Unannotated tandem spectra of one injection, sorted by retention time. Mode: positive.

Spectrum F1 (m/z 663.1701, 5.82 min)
337.1031 100
338.1062 21
365.1360 12
205.1195 6
149.0599 6
329.1573 5
480.1881 5
302.0210 5
325.1585 5
381.1031 5
248.1524 4
310.1917 4
406.6523 4
616.2226 4
111.0449 4
153.0894 4
377.6876 4
411.7438 4
105.0320 4
448.2122 4
471.3503 4
522.3000 4
553.7849 4
119.0772 4
145.0937 4
193.0978 4
226.0943 4
274.1229 4

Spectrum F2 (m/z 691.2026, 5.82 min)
365.1363 100
366.1389 25
109.0988 13
337.1095 10
374.2336 9
95.0448 9
688.3954 8
659.4432 8
295.1913 7
439.2750 7
147.0809 7
243.1388 7
261.1143 7
469.7208 7
105.0707 7
131.0850 7
204.1185 7
503.3507 7
653.6459 7
688.2951 7
689.4180 7
351.1759 7
439.9295 7
564.2957 7
119.0837 6
294.9659 6
329.2042 6
332.1906 6

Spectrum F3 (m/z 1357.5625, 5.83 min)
1357.5687 100
1297.5436 21
1237.5175 19
1298.5543 13
1178.4943 12
1238.5353 12
1177.5132 10
1354.6372 8
675.3438 8
1353.6144 7
997.4355 6
1118.5020 6
1352.6064 6
1299.5541 5
1354.6107 5
1355.6370 5
1057.4520 5
997.4839 5
1299.6648 5
205.0994 4
312.1752 4
435.2659 4
1239.5330 4
106.0715 4
129.0715 4
1119.4690 4
413.2334 4
1060.4760 4

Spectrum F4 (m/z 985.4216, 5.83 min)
985.4277 100
806.3677 14
145.0992 11
644.2390 10
119.0842 9
146.1035 9
157.1027 9
565.2809 9
672.4420 8
363.2220 8
745.3521 8
127.0706 8
746.3490 8
483.2780 7
161.0924 7
364.2232 7
131.0851 7
505.2567 7
183.1089 7
129.0701 7
155.0858 7
423.2574 7
904.4423 7
303.2137 6
307.1142 6
507.2860 6
865.3822 6
169.0981 6

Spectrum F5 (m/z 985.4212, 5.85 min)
985.4220 100
129.0675 25
745.3402 20
566.2743 14
865.3810 13
983.4855 13
625.3054 12
671.4494 12
221.1363 12
117.0685 11
143.0848 11
364.2314 11
505.2525 11
685.3414 11
119.0847 10
363.2303 10
981.4829 10
145.1039 10
157.1055 10
261.1635 9
219.1094 9
321.2217 9
565.2668 9
982.4711 9
235.1433 9
423.2466 9
673.4645 9
211.1114 9

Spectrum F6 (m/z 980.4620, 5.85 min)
980.4707 100
903.4199 32
904.4307 23
603.3164 21
143.0854 18
123.0802 18
131.0852 18
363.2259 17
219.1173 17
235.1449 16
977.5790 15
209.1292 14
233.1422 14
626.3082 13
844.4220 13
197.1338 13
303.2047 12
385.2549 12
905.4177 12
949.9236 12
221.0935 11
483.2654 11
671.4322 11
759.7389 11
805.3610 11
144.0869 10
200.1524 10
243.1383 10

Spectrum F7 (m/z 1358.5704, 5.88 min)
1358.5677 100
1297.5358 69
1237.5299 51
1298.5532 41
1177.5068 29
1238.5236 23
937.4062 19
1239.6003 18
1058.4685 18
291.1571 17
1178.5100 14
1240.5413 14
1355.6267 13
385.2046 13
675.3548 13
125.0957 12
203.0998 12
335.1755 12
697.3609 11
171.0760 11
736.3784 11
1117.4934 11
389.2498 11
429.2321 11
574.3067 11
877.4050 11
997.4393 11
1057.4449 11

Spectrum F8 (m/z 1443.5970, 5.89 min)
1443.5962 100
1383.5831 36
1384.5747 23
1203.5089 19
131.0828 15
1263.5466 15
1023.4551 14
1385.5916 14
1439.6306 14
1324.5577 14
1440.6431 14
641.3635 13
1323.5731 12
963.4249 11
821.4322 10
303.1933 9
985.7977 9
1325.5641 9
173.0974 9
231.1503 9
478.2685 9
333.1680 8
1438.6566 8
1439.6838 8
253.1507 8
347.1992 8
1130.2284 8
133.0959 8

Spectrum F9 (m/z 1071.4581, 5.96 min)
1071.4629 100
449.2676 18
711.3320 12
771.3550 11
951.4297 11
145.1001 9
389.2485 8
1068.5148 8
651.3104 8
121.1020 7
831.3776 7
1067.5137 7
181.0977 7
197.1339 6
261.1592 6
1011.4410 6
195.1159 6
489.2619 6
133.0968 6
247.1462 6
591.2925 6
329.2241 6
146.1019 5
375.1495 5
235.1513 5
394.2082 5
773.3860 5
217.1269 5

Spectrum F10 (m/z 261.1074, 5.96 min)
261.1085 100
127.1140 14
227.1730 8
151.1522 7
189.0901 7
173.0059 6
209.1478 6
135.1127 5
169.0591 5
223.1058 5
246.8731 5
259.1614 5

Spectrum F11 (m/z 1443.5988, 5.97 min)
1443.6002 100
1384.5903 32
1383.5959 27
1324.5607 17
1323.5654 15
1385.5918 12
1204.5211 11
1263.5474 11
1438.6646 10
207.1175 9
761.4040 8
1441.6362 8
115.0569 8
194.1040 8
1440.6675 8
216.1233 7
291.1527 7
1083.4862 7
1326.5774 7
1205.5212 7
1439.6582 7
181.1004 7
223.1503 7
445.2431 7
1265.5471 7
179.0850 7
195.1219 7
229.1267 7

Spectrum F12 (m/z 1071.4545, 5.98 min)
1071.4624 100
131.0851 25
389.2447 24
711.3340 21
129.0684 18
771.3461 17
1068.5261 17
891.3951 16
951.4125 16
247.1469 15
1067.5278 15
117.0691 13
1067.4840 13
591.2944 13
712.3466 13
155.0845 12
149.0947 10
211.1501 10
235.1481 10
509.2892 9
1069.4604 9
111.0784 9
536.3558 9
810.4151 9
123.1179 8
145.0978 8
233.1254 8
273.1567 8

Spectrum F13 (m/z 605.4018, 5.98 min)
365.1353 100
366.1381 39
261.1052 37
605.4014 35
337.1043 35
262.1167 18
603.3755 10
495.2709 9
589.3191 8
227.1567 7
367.1405 7
109.1050 7
553.3356 7
513.7520 7
338.1072 7
394.2673 7
599.3569 7
267.1498 6
366.0405 6
596.3284 6
127.0781 6
143.1008 6
264.0943 6
293.1588 6
297.2305 6
414.2203 6
431.2448 6
455.2773 6

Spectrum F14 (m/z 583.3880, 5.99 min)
583.3877 100
267.1552 26
365.1337 21
581.3275 17
177.1120 14
233.1800 14
277.2148 13
574.8721 12
575.3851 11
187.1512 9
577.8643 9
219.1177 9
292.1997 9
319.0533 9
209.1079 8
265.1713 8
291.1878 8
295.6935 8
335.1575 8
135.1150 8
241.1464 8
283.1928 8
335.1866 8
401.2339 8
445.7489 8
451.2224 8
572.3622 8
249.1210 8

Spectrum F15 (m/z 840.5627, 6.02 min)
840.5682 100
177.1306 11
233.1882 10
121.0633 9
824.5467 7
261.1101 7
133.0888 6
337.0998 6
157.0502 5
338.1592 5
207.0800 5
484.0244 5
321.2442 5
135.0755 5
182.1236 5
556.2054 5
132.0912 4
159.1175 4
233.1220 4
237.1278 4
286.1676 4
578.1216 4
169.0174 4
217.1647 4
837.4496 4
95.0853 4
109.1019 4
131.0680 4

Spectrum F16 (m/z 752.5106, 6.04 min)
752.5126 100
133.0866 13
234.1888 12
331.1727 11
604.2824 10
591.4489 9
735.4841 9
219.1333 9
109.0654 8
334.1824 8
424.2191 8
553.3678 8
106.0695 8
111.1202 8
163.0759 8
177.1145 8
736.4633 8
121.1010 7
169.1002 7
245.0363 7
255.0901 7
378.2089 7
641.8857 7
661.2202 7
121.0682 7
163.1123 7
202.0754 7
365.1358 7

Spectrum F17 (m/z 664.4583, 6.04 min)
365.1349 100
366.1395 21
664.4648 14
367.1387 6
647.4348 4
648.4378 3
177.1102 3
325.2011 2
105.0371 2

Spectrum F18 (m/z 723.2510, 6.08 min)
381.1088 100
382.1103 26
383.1071 11
259.0969 2
227.1263 2

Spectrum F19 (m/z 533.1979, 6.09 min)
362.1273 100
399.1090 15
163.0743 15
503.1360 15
105.0333 13
363.1290 13
381.0989 9
504.1372 8
400.1106 5
382.1028 3
364.1230 3
521.1451 3
164.0798 2
106.0356 2
522.1549 2

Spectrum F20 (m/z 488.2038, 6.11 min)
317.1322 100
457.1747 23
275.0762 19
257.0691 14
318.1338 12
226.0850 10
105.0327 9
177.0898 8
281.1031 7
385.1125 7
458.1767 6
379.1100 5
163.0744 4
338.0459 4
319.1263 4
361.0982 4
178.0952 3
299.1092 3
293.0887 3
460.1745 2
203.0273 2
239.0574 2
273.1734 2
377.1963 2

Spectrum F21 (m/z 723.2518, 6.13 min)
381.1086 100
382.1122 26
383.1099 13
384.1120 3
163.0723 2
705.3945 2

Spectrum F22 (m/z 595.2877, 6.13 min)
177.0904 100
377.1940 98
401.2136 74
105.0327 51
273.1680 50
111.0424 19
274.1737 19
473.2716 19
577.2943 19
402.2144 18
101.0602 14
163.0738 12
506.2430 11
178.0938 11
201.1128 11
378.1944 11
425.1996 9
156.0801 9
129.0514 8
297.1789 8
270.0953 8
376.1278 8
202.1206 7
237.1800 7
183.0999 7
256.1550 7
424.2218 7
428.0918 7

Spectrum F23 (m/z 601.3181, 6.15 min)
601.3209 100
365.1331 37
201.1113 29
261.1078 11
366.1361 11
111.0432 8
101.0602 7
129.0549 7
105.0333 5
202.1157 5
401.2192 5
163.0699 4
343.1472 3
529.2679 3
344.1631 3
362.1169 3
227.1332 2
137.1002 2
121.0965 2
255.1623 2
259.1065 2
323.1605 2
427.2286 2
529.3241 2
160.0366 2
424.7290 2
529.3835 2
193.1216 2

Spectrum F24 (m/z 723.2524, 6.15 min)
381.1090 100
382.1098 35
383.1115 19
365.1269 5
122.0802 4
619.9531 4
384.1206 3
149.0959 3
489.2301 3
120.0639 3
245.1171 3
281.2049 3
418.7639 3
189.0952 3
206.9912 3
503.2649 3
97.0985 3
347.1942 3
171.0914 3
235.1693 3
303.1063 3
491.7751 3
515.2258 3
720.3980 3
445.1145 2
466.2612 2
483.2984 2
536.3272 2

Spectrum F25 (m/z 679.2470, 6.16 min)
365.1345 100
337.1039 44
366.1394 16
338.1072 11
337.1937 4
367.1396 3
164.0793 3
339.1084 2
105.0317 2
163.0712 2

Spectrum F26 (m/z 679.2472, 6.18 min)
365.1350 100
337.1041 41
366.1383 19
338.1071 8
367.2424 3
367.1406 3
677.4402 3
163.0751 2

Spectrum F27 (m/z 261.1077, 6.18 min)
261.1082 100
189.1599 7
139.1097 7
209.1527 6
95.0840 6
192.0871 6
227.1622 6
111.1168 6
163.1504 6
191.0854 6
105.0690 5
147.1207 5
190.1330 5
149.1284 5
225.1564 5
245.2731 5
147.0278 5
173.1392 5
196.1256 5
201.1637 5
243.2068 5
245.2254 5
121.0967 5
123.0076 5
181.0896 5
203.1055 5
207.1346 5
233.0767 5

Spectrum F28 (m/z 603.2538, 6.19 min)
365.1351 100
366.1371 26
261.1079 22
262.1120 11
337.1018 10
266.1595 6
367.2375 6
231.1835 5
282.1665 5
601.3464 5
259.0972 5
444.7126 5
547.3763 5
147.1025 5
302.9890 5
570.3505 5
95.0835 4
256.1232 4
279.1921 4
305.2059 4
513.3013 4
540.3226 4
545.3439 4
588.1707 4
285.2574 4
299.1873 4
486.8502 4
151.0714 4

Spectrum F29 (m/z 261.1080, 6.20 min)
261.1094 100
245.2251 12
259.0891 7
110.0666 5
113.0589 5
215.7727 5
172.0293 5
199.1303 5
149.1303 5
204.1781 5
209.1569 5
107.0856 4
121.0872 4
109.0988 4
135.1174 4
111.0784 4
145.0602 4
213.0827 4
246.2282 4
259.1628 4
155.0017 4
147.1147 4
203.1737 3

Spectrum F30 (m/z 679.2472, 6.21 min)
365.1354 100
337.1034 54
366.1378 32
338.1082 9
367.1413 6
149.0574 3
319.1916 3
339.1066 2

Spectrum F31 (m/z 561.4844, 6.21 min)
561.4884 100
261.1119 17
365.1358 11
95.0836 10
337.0995 7
307.2295 6
545.3815 6
131.0857 6
491.3222 6
543.4816 6
163.0783 6
529.4122 6
109.1030 5
338.2878 5
521.6868 5
175.1122 5
248.0710 5
337.1942 5
389.1914 5
405.1983 5
413.2540 5
119.0845 5
133.0994 5
262.1096 5
364.2740 5
525.4717 5
98.1024 5
101.0624 5

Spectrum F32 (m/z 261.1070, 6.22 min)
261.1094 100
245.2265 14
121.0989 7
95.0804 7
119.0814 6
246.2277 6
139.0370 4
123.0760 4
165.0657 4
127.1140 4
123.1223 4
147.1177 4
179.0567 4
207.1403 4
259.0956 4
91.0521 4
165.1618 4
213.1667 4
217.1210 4
225.1522 4
134.9925 3
109.0655 3
155.0115 3
163.0717 3
161.1313 3

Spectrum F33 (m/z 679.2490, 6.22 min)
365.1352 100
337.1027 45
366.1376 30
338.1088 8
337.2024 5
367.1410 4
367.2376 3
483.8850 3
335.2266 2
337.1645 2
677.4388 2
677.3637 2
335.1210 2

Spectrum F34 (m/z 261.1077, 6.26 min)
261.1091 100
161.1303 9
186.0757 8
237.0332 7
101.9477 7
201.1102 6
257.1394 6
105.0319 6
122.1052 6
220.0074 6
249.0803 6
165.1629 6
217.1210 6
123.0760 6
179.1419 6
209.1540 6
245.2220 6
107.0835 5
183.1691 5
259.1582 5
113.0589 5
163.1531 5
201.1638 5
207.1461 5
227.1567 5
259.0974 5

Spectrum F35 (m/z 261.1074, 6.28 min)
261.1081 100
225.1455 10
149.0235 9
245.2138 8
184.0555 8
113.0653 8
201.1611 7
226.1481 7
259.0271 7
207.1333 5

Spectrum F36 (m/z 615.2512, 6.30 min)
337.1041 100
338.1084 17
301.1410 13
339.1093 5
127.1095 4
597.4010 4
205.0824 4
227.1939 3
577.4070 3
227.0577 3
596.4034 3
613.3969 3
425.3010 3
595.3918 3
613.3544 3
121.0989 3
149.0221 3
595.3420 3
212.1143 2
135.0839 2
371.2394 2
426.3209 2
474.7574 2
105.0258 2
319.2180 2
181.1217 2
249.1586 2
281.1922 2

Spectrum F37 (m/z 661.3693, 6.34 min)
365.1337 100
366.1407 28
227.1347 10
606.4125 8
367.2561 7
613.4465 7
410.6710 6
658.4313 6
492.5652 6
659.4241 6
199.0880 6
289.1725 5
320.2403 5
510.8088 5
104.9748 5
149.0583 5
197.1375 5
308.2056 5
345.1970 5
478.2335 5
133.0981 5
167.1154 5
287.0836 5
370.2554 5
379.1409 5
401.2189 5
490.8723 5
512.0407 5

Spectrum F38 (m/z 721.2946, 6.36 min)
379.1508 100
365.1346 63
380.1494 19
366.1379 16
381.1529 13
191.1053 12
161.1276 10
343.1512 9
381.1034 8
227.1108 8
323.1903 8
93.0703 7
253.1726 7
135.0756 7
297.0383 7
687.4391 7
186.0755 6
246.1205 6
262.1140 6
718.2839 6
167.0948 6
367.1404 6
407.2729 6
145.1030 6
163.1097 6
220.8631 6
321.2051 6
325.2226 6

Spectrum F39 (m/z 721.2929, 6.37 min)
379.1501 100
365.1343 85
177.0895 37
201.1087 28
366.1396 27
380.1510 26
377.1972 24
381.1139 19
577.3033 13
705.4958 11
105.0336 10
397.2174 10
402.2240 9
129.0489 8
273.1700 8
705.3518 7
719.4383 7
403.2215 7
705.4526 7
209.0790 6
401.2154 6
415.2188 6
314.1818 6
474.2734 6
505.2340 6
178.0890 5
184.0795 5
206.9714 5

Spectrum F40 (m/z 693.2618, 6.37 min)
379.1497 100
337.1044 49
380.1536 30
381.1063 23
338.1028 10
339.1048 10
107.0834 8
365.1248 8
265.1581 8
691.4320 8
450.7365 7
493.3376 7
595.8085 7
297.1754 7
268.1384 7
342.2187 7
347.2130 7
488.2153 7
513.3461 7
655.4213 7
103.0526 7
227.2314 7
275.0813 7
341.2087 7
607.3066 7
679.8461 7
690.4720 7
181.0922 6

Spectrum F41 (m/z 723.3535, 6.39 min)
379.1505 100
365.1332 77
380.1520 66
177.0885 37
401.2143 28
366.1389 19
402.2196 18
201.1097 16
111.0445 16
381.1096 16
577.3004 15
105.0317 13
706.4731 13
377.1944 12
705.4811 11
601.3157 11
101.0574 10
707.4283 9
131.0820 8
577.3522 8
396.2152 8
381.1510 7
705.3378 7
309.1958 7
412.2353 7
530.2594 7
251.1456 6
323.2034 6

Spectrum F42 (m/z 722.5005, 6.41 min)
379.1498 100
722.5034 67
365.1336 33
380.1541 31
705.4760 14
706.4748 14
381.1080 13
247.2052 10
105.0665 10
382.1088 9
719.4807 7
366.1393 7
377.2046 7
410.1959 7
424.2094 7
164.9278 6
299.1805 6
165.0913 6
319.1847 6
381.1610 6
415.2265 6
580.2994 6
719.7706 6
119.0879 6
147.1218 6
426.2511 6
546.3751 6
571.8152 6

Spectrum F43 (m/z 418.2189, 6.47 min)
163.0744 100
105.0321 53
164.0770 11
273.1640 10
271.1516 7
155.1054 6
401.1828 6
398.2997 6
230.1566 5
326.1302 5
106.0366 5
239.1533 5
272.1581 5
371.0858 4
133.0853 4
145.0455 4
121.0637 4
149.0572 4
195.1688 4
203.0232 4
210.1219 4
265.1638 4
329.1315 4
331.2702 4
416.3076 4
111.0803 4
193.9209 4
221.1237 4

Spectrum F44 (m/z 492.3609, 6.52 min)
483.5058 100
484.0099 43
484.5103 26
485.9802 24
132.9898 20
176.9892 16
109.0223 12
392.4712 12
434.9209 12
457.0174 12
420.0300 11
238.9648 11
486.4853 11
463.9909 9
264.9766 9
384.9680 9
455.0177 9
475.9976 9
323.0460 8
364.8804 8
392.9760 8
439.0476 8
471.8398 8
459.3053 8
104.9553 7
480.9230 7
490.4787 7
156.9888 7

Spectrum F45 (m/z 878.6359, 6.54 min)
861.3040 100
862.3111 47
134.0456 44
209.0544 29
271.1834 29
97.0662 27
263.0971 27
876.2280 27
754.6795 26
397.0966 25
693.3810 25
365.9943 24
788.0786 24
804.3782 24
834.0818 24
123.0720 23
129.0235 23
302.0969 23
464.0561 23
556.6934 23
655.0765 23
178.0504 22
309.0672 22
486.2174 22
541.1295 22
644.0828 22
835.2419 22
852.6813 22

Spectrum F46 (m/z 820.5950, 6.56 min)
803.2844 100
399.3220 74
804.3091 67
353.0948 65
366.8505 65
131.0363 63
785.1127 63
817.2903 63
804.2707 61
642.7265 59
818.3471 59
220.0443 54
333.0840 54
517.8356 54
276.9918 52
282.9720 52
355.9937 52
475.1161 52
485.1266 52
505.1894 52
541.1157 52
261.0858 50
427.9855 50
510.5471 50
594.7830 50
680.1705 50
763.1399 50
779.4140 50

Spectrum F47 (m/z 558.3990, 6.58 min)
549.4995 100
550.0004 25
540.9862 19
132.9893 18
162.9561 17
244.9642 15
507.0078 14
556.0417 13
226.9670 13
260.9232 12
550.4999 12
245.9659 12
508.0095 12
117.0087 11
520.9648 11
337.0378 9
436.4668 9
522.9962 9
552.4922 8
336.8603 8
550.9921 8
130.9785 8
477.4951 8
530.4775 8
163.0247 7
476.4056 7
498.9767 7
146.9838 7

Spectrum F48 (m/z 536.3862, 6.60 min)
527.5014 100
527.9998 52
528.5041 37
436.4597 21
530.4746 21
132.9905 18
130.9830 14
101.9933 12
123.9913 12
220.9754 11
529.0091 11
506.5099 11
529.9639 10
164.9691 10
176.9852 10
333.9481 9
505.5037 9
499.0387 9
260.9248 9
438.9501 9
436.9651 8
534.0083 8
110.9912 7
264.9832 7
502.9165 7
174.9800 7
455.9213 7
187.9709 7

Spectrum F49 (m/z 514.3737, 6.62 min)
505.5021 100
512.0521 49
506.0044 47
495.0373 35
132.9934 31
506.5018 27
414.4634 19
507.9742 16
508.4816 13
511.8645 11
295.0227 10
405.9579 8
486.4872 8
496.0368 7
496.9899 7
332.9492 7
364.8776 6
414.9684 6
417.4488 6
271.0741 6
483.5102 6
480.9431 6
505.0143 6
347.8558 5
477.9333 5
410.4401 5
507.0033 5
253.9613 5

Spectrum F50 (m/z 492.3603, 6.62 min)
483.5048 100
484.0067 52
132.9906 18
486.4826 18
383.9629 17
392.4682 14
484.5095 13
485.9826 8
462.0011 8
474.9978 8
486.9833 8
414.9712 7
392.9605 7
117.0078 6
242.9785 6
489.0119 5
176.9867 5
475.9963 5
330.9415 4
485.0051 4
474.9604 4
355.0279 4
463.9763 4
461.5143 4
109.0232 3
455.0331 3

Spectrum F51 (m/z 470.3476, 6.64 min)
461.5081 100
462.0077 68
468.0557 62
451.0398 58
462.5067 29
452.0449 23
463.9824 20
361.9631 19
176.9855 13
370.9675 12
132.9898 9
372.9457 8
332.9478 7
453.0040 7
464.4889 7
463.0038 6
282.9758 5
343.0205 5
257.0597 5
440.0134 5
464.9905 5
373.4511 5
453.0420 5
113.0504 4
117.0071 4
379.9796 4
467.9695 4
90.9894 4

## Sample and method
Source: Homo sapiens
Mass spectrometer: maXis
Material: skin swab
Study: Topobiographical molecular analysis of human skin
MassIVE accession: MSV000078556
